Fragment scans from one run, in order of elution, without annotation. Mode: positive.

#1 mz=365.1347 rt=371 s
strong (>30%): 365.1337
medium (5-30%): 145.1034 179.0962 193.0006 290.0460
weak (<5%): 133.1015 146.1087 173.1301 190.9553 265.0446 272.9355 297.1160 310.9438 313.0278 326.1687 347.2300

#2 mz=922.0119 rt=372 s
strong (>30%): 922.0101
medium (5-30%): 104.1059 132.0937 145.0476 329.9863 453.2407 453.2765 455.2867 490.3770 491.3550 512.3506 513.3571 571.3012 832.1727
weak (<5%): 157.1000 161.1311 321.1330 365.1357 369.2421 379.1951 504.3460 554.1804 622.0143 682.9658

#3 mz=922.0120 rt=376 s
strong (>30%): 922.0095
medium (5-30%): 365.1357 433.0491 579.2761 882.0480
weak (<5%): 184.0780 267.9314 289.0495 373.0358 451.1320 453.9220 463.2172 492.2419 775.9551

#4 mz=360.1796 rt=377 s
strong (>30%): 105.0345 163.0773
medium (5-30%): 106.0380 117.0693 163.0355 164.0780 165.0854 189.1641 209.1201 233.9844 245.0677 303.0866 330.0774 358.3778
weak (<5%): 269.0606

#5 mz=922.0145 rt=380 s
strong (>30%): 922.0143
medium (5-30%): 184.0683 189.1207 212.1329 244.2181 253.1338 299.1637 418.9176 505.3485 602.9478
weak (<5%): 97.0285 175.1541 215.9712 227.0844 288.0048 321.2652 367.1357 572.8658 587.3553

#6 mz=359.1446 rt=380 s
strong (>30%): 359.1452
medium (5-30%): 149.0231 303.0827
weak (<5%): 121.0288 148.0877 150.0228 163.0791 197.0135 228.9739 235.0379 245.0714 296.2973 304.0891 305.0914 338.3451 356.3500 357.3629

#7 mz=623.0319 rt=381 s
strong (>30%): 477.9899 540.0075 558.0191 623.0335
medium (5-30%): 331.9513 351.9590 352.9445 353.9521 393.9700 413.9763 415.9741 455.9848 457.9835 475.9926 541.0085
weak (<5%): 125.9926 287.9525 289.9411 291.9367 329.9587 395.9636 478.9907 559.0225

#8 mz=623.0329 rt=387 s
strong (>30%): 477.9869 540.0045 558.0143 623.0307
medium (5-30%): 289.9422 331.9529 351.9566 393.9684 395.9602 413.9748 415.9701 455.9861 457.9795 475.9902 478.9875 541.0081
weak (<5%): 125.9913 245.9354 269.9363 274.9303 287.9453 291.9401 309.9488 352.9410 353.9534 373.9604 416.9595 559.0221

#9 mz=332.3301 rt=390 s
strong (>30%): 240.2675 332.3294
medium (5-30%): 241.2711
weak (<5%): 121.0819 137.1233 142.1306 242.2735 266.9349 330.3368

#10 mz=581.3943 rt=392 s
strong (>30%): 184.0716
medium (5-30%): 119.0870 133.1022 143.0823 147.1188 159.1193 169.1024 173.1314 185.0748 197.1344 203.1454 207.1266 221.1331 233.1333 247.1636 249.1572 263.1754 286.1949 297.1617 299.1827 301.1386 365.2349 373.2424 489.3267
weak (<5%): 125.0005 128.0615 165.0871 171.1149 191.1421 195.1127 198.1037 199.1459 209.1291 222.1581 229.1191 259.1476

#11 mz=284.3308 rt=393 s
strong (>30%): 95.0859 123.1226 125.0977 149.0306 198.1161 209.1559 211.0710 237.0564 240.2743 241.2668 282.2281

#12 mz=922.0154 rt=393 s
strong (>30%): 922.0125
medium (5-30%): 104.1089 128.1073 197.0952 233.1239 233.1515 301.1350 302.1372 303.1553 425.2462 546.3583 644.0023 775.4421 790.0070

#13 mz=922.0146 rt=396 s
strong (>30%): 922.0082
medium (5-30%): 273.1444 301.1400
weak (<5%): 143.0602 149.0955 184.0590 201.1589 205.1597 281.1244 292.8554 343.1815 401.1986 457.1241 538.3015 623.0164

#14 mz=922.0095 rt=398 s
strong (>30%): 922.0046
medium (5-30%): 391.1758 399.2473 400.2611 427.2050 430.2140 547.1282 744.0078 789.9962
weak (<5%): 139.0769 281.1578 301.1510 313.1347 325.2355 430.1703 456.0518 677.9748 902.5635

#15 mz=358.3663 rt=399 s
strong (>30%): 358.3689
medium (5-30%): 106.0870 340.3609
weak (<5%): 102.0932 155.0892 296.3276 314.3409 340.2014 341.3604

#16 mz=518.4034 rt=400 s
strong (>30%): 104.1060 132.1011 518.4001
medium (5-30%): 97.1065 103.0369 105.0998 131.1053 141.0724 156.0593 175.1185 178.1069 209.0702 246.9975 251.0478 380.9745 392.8984 403.2759
weak (<5%): 193.9485 254.9371 279.9113 421.2482

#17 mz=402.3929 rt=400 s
strong (>30%): 340.3563 402.3925
medium (5-30%): 341.3604
weak (<5%): 102.0892 132.1039 146.1175 342.3547 384.3828 400.0924

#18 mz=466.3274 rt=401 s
strong (>30%): 294.3130
medium (5-30%): 98.9851 155.0100 295.3175 312.3232 392.2869
weak (<5%): 97.1034 98.0992 197.0055 204.0245 221.1611 296.3235 313.3247 392.1867 448.3141

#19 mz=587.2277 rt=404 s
strong (>30%): 587.2276
medium (5-30%): 455.2217 482.2138 483.2172 484.2188 500.2158 511.2127 512.2172 527.2083 528.2006 543.2399 544.2402
weak (<5%): 105.0873 241.1880 311.2374 315.1562 316.1761 456.2299 457.2317 465.1955 467.2262 481.1852 485.2279 486.2249 487.2154 488.2155 496.1861 499.2346 501.2137 512.1709 513.2005 513.2314 515.2405 526.1908 545.2291 558.0173

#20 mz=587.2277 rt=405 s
strong (>30%): 587.2281
medium (5-30%): 455.2214 482.2107 483.2153 484.2266 485.2236 487.2121 500.2216 511.2066 512.2190 527.2077 528.2095 543.2396
weak (<5%): 147.0780 311.2577 315.1592 317.2142 404.2522 425.1671 454.2190 456.2205 471.2279 481.1915 485.1812 488.1471 496.1990 499.2121 501.2213 510.2070 513.1786 514.2302 515.2350 529.2062 544.2437 558.0167 559.2401

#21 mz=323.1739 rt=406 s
strong (>30%): 265.0961 280.1196 281.1237
medium (5-30%): 224.0670 247.0860 266.0995 282.1321
weak (<5%): 165.1292 172.1182 223.0783 239.0851 246.0914 249.1038 263.1255 264.1234 267.0938 279.1015 279.1198 281.0781 309.1389 323.1746

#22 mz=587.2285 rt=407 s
strong (>30%): 587.2289
medium (5-30%): 297.2376 311.2478 482.1994 483.2148 484.2181 499.2209 511.2082 527.2039 528.2077 543.2352
weak (<5%): 99.9987 173.0866 189.0388 240.2436 298.2555 312.2603 345.2680 361.2992 455.2209 456.2329 469.1918 471.2167 472.2071 481.1945 483.1309 485.2309 487.2110 496.1889 501.2237 512.1862 513.2241 514.2302 544.1725 544.2374 559.0150

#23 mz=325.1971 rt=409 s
strong (>30%): 186.2218 325.1996
medium (5-30%): 165.0819 177.1729 184.2081 266.0848 269.1330 281.1203 323.1878
weak (<5%): 109.0680 121.1006 149.0011 149.0949 163.0022 184.0736 205.1920 246.1114 265.0902

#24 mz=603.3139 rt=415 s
strong (>30%): 603.3132
medium (5-30%): 157.0920 187.0066 221.1001 317.1009 482.2040 483.3617 560.2616 601.3091
weak (<5%): 109.0663 159.1150 161.1286 171.0410 177.0461 180.0215 195.1133 198.8636 209.1256 224.1584 226.9518 368.1994 449.1429 481.1811 527.2028 544.1942

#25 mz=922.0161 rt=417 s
strong (>30%): 922.0082
medium (5-30%): 104.1093 132.1044 213.1241 289.1838 301.1278 381.0145 653.1677
weak (<5%): 302.1435 444.1248 587.5783

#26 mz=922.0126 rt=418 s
strong (>30%): 922.0093
medium (5-30%): 122.0731 184.0739 249.1117 263.1178 285.1615 301.1363 546.2387 560.1271 561.1955 602.2430 649.1700 691.4199 789.9979

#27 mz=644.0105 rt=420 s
strong (>30%): 104.1078 341.1761
medium (5-30%): 132.1017 178.1065 325.2061 342.1824 343.1739 359.1913
weak (<5%): 107.0856 119.0865 121.1012 133.1079 173.0747 173.1296 211.1095 215.0677 241.0775 253.1482 265.1522 344.1714 360.1911 368.2616 375.3127 415.2321 644.0139

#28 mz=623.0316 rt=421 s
strong (>30%): 477.9876 540.0059 623.0325
medium (5-30%): 289.9436 331.9512 351.9585 393.9708 413.9752 415.9711 455.9866 457.9821 475.9942 541.0065 558.0157
weak (<5%): 269.9348 287.9525 290.9263 353.9550 373.9654 395.9654 478.9854 539.9310 559.0226

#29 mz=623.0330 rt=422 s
strong (>30%): 477.9873 540.0051 623.0327
medium (5-30%): 269.9389 289.9432 331.9529 351.9579 393.9706 413.9782 415.9718 455.9867 457.9801 475.9937 541.0059 558.0156
weak (<5%): 287.9464 290.9267 329.9576 353.9544 391.9773 416.9671 478.9937 496.0006 559.0186 620.4396

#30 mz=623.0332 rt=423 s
strong (>30%): 477.9866 540.0060 623.0326
medium (5-30%): 287.9469 289.9415 291.9354 331.9526 351.9585 353.9521 393.9693 395.9648 413.9752 415.9744 455.9859 457.9829 475.9944 541.0078 558.0189
weak (<5%): 269.9333 333.9469 349.9615 352.9426 373.9632 476.9959 478.9844 494.0007 559.0236

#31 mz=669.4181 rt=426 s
strong (>30%): 607.3606 608.3638
medium (5-30%): 537.3729 563.3299 609.3642 622.0236 669.4204
weak (<5%): 132.0987 365.1685 507.3447 538.3629 564.3390 644.4597

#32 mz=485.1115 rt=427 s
strong (>30%): 485.1069
medium (5-30%): 105.1145 225.0399 226.0455 227.0389 285.0248 288.0051 299.0579 300.0710 300.8269 301.0663 303.0685 358.0739
weak (<5%): 123.1190 149.0228 199.9500 223.0633 302.0543 305.1307 305.2683

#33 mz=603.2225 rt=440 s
strong (>30%): 498.2045 499.2103 500.2133 527.2076 528.2073 603.2255
medium (5-30%): 444.2345 471.2129 482.2112 483.1788 483.2147 484.1888 484.2251 485.1850 501.2208 516.2122 520.2141 525.1895 526.1983 529.1857 530.1822 543.2020 544.2064 545.2130 549.2021
weak (<5%): 455.2149 456.2313 472.2233 488.2145 497.1985 498.1332 502.2230 521.2106 531.1927 541.2139 548.2113

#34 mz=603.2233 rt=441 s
strong (>30%): 498.2047 499.2115 500.2149 527.2079 528.2072 603.2250
medium (5-30%): 443.2251 444.2325 471.2136 472.2191 482.2076 483.1845 483.2116 484.1910 497.1905 501.2184 516.2111 520.2144 526.2021 529.1854 530.1912 543.2004 544.2048 545.2215 548.2051
weak (<5%): 456.2213 485.2055 488.2318 498.1283 512.1873 513.2178 521.2134 525.2032 528.1287 547.2142 553.1885

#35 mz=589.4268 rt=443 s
strong (>30%): 589.4285
medium (5-30%): 587.2321
weak (<5%): 151.0414 154.9844 164.9293 168.0108 192.0079 211.0587 237.0774 248.9778 301.1380 304.2476 305.2512 307.2667 441.2153 455.2209 483.2045 484.2165 487.2031 493.2119 498.2031 499.2239 501.2049 511.1952 512.2061 513.1913 514.2344 527.2018 528.2124 543.2062 543.2517 544.2383 557.2385 558.0085 558.2172 587.3956

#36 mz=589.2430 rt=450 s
strong (>30%): 589.2448
medium (5-30%): 456.2183 483.2183 484.2259 485.2292 512.2040 527.2008 529.2209 530.2294 587.2245
weak (<5%): 125.0902 181.0957 184.8901 270.9496 327.9591 367.3247 443.2178 446.2458 455.2103 457.2414 471.2206 481.1885 481.2210 482.2179 487.2130 500.2261 501.2122 511.2130 513.1936 513.2377 514.2534 516.1774 531.2206 543.2485 545.2339 560.0255

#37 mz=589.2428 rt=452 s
strong (>30%): 543.2358 587.2231 589.2486
medium (5-30%): 161.1301 190.1611 203.2082 273.1556 281.1438 418.0916 445.4388 455.2230 455.3192 482.2188 483.1723 483.2179 484.1898 484.2232 485.2203 487.2061 488.1814 488.2158 500.2184 501.2369 511.2039 511.2689 512.2208 527.1848 527.2375 529.2184 530.2348 531.2305 544.2397 558.0230 586.5551 587.1617

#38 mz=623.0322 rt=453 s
strong (>30%): 477.9886 540.0048 623.0316
medium (5-30%): 287.9456 289.9421 291.9354 331.9528 351.9606 393.9693 395.9694 413.9771 415.9713 455.9872 457.9851 475.9942 541.0041 558.0165
weak (<5%): 204.9726 245.9358 248.9797 269.9352 274.9343 290.9267 311.9470 329.9611 333.9477 349.9623 353.9573 373.9664 391.9697 456.9920 478.9847 495.9910 559.0206 602.0254

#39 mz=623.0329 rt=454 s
strong (>30%): 477.9883 540.0047 558.0169 623.0306
medium (5-30%): 204.9732 269.9376 289.9406 290.9269 291.9380 331.9514 351.9601 352.9462 353.9542 373.9643 393.9690 413.9750 415.9750 455.9866 457.9837 475.9913 478.9830 541.0087
weak (<5%): 125.9915 245.9406 247.9321 287.9451 292.9191 309.9512 329.9552 333.9484 354.9367 371.9716 391.9772 395.9721 494.0065 559.0175

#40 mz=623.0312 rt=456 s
strong (>30%): 477.9889 540.0054 558.0180 623.0310
medium (5-30%): 290.9258 331.9520 351.9593 353.9574 373.9640 393.9694 413.9753 415.9714 455.9870 457.9787 475.9930 478.9899 541.0110 559.0231
weak (<5%): 125.9910 204.9706 269.9382 287.9469 289.9431 291.9372 333.9474 395.9681

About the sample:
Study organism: Coral
Acquired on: Q Exactive
Project: Coral Organelles
